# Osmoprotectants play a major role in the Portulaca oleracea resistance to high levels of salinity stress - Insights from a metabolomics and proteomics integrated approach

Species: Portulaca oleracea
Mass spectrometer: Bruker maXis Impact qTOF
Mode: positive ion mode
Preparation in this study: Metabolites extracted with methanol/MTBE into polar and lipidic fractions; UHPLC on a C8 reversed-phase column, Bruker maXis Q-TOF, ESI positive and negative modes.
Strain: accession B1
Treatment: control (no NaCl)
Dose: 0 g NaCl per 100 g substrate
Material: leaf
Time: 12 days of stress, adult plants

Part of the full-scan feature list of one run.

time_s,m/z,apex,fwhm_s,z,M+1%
176,989.706,1.2e3,7,-,-
176,1191.839,1.1e3,5,1,93
176,531.406,8.4e2,4,-,-
177,735.403,1.1e3,7,-,-
177,623.031,1.0e3,34,-,-
177,618.407,1.4e3,8,-,-
177,990.708,1.2e3,5,-,-
178,860.647,1.1e3,5,-,-
178,955.185,7.7e2,17,-,-
178,512.416,7.6e2,5,-,-
179,1015.756,1.5e3,8,-,-
179,739.537,9.4e2,18,-,-
179,984.207,8.4e2,8,-,-
179,664.469,8.8e2,6,-,-
179,324.153,8.5e2,9,-,-
179,468.389,7.8e2,9,-,-
180,436.278,1.1e3,97,-,-
180,344.228,1.4e3,36,-,-
180,415.271,9.0e2,6,-,-
181,447.382,1.7e3,7,-,-
181,448.388,1.1e3,10,-,-
181,681.492,9.2e2,7,-,-
181,308.194,8.5e2,18,-,-
181,1016.760,1.0e3,6,-,-
182,926.165,7.8e2,4,-,-
183,487.341,1.4e3,8,-,-
183,467.350,8.8e2,8,-,-
184,486.307,1.0e3,11,-,-
184,430.913,9.2e2,9,-,-
184,778.230,8.6e2,9,-,-
184,402.349,8.6e2,6,-,-
184,394.372,8.5e2,3,-,-
184,353.378,1.3e3,8,-,-
184,758.471,1.3e3,7,-,-
185,915.514,1.3e3,10,-,-
185,372.320,1.2e3,38,-,-
185,847.527,9.4e2,10,-,-
186,501.335,1.4e3,11,-,-
186,896.643,8.6e2,9,-,-
186,762.504,1.4e3,9,-,-
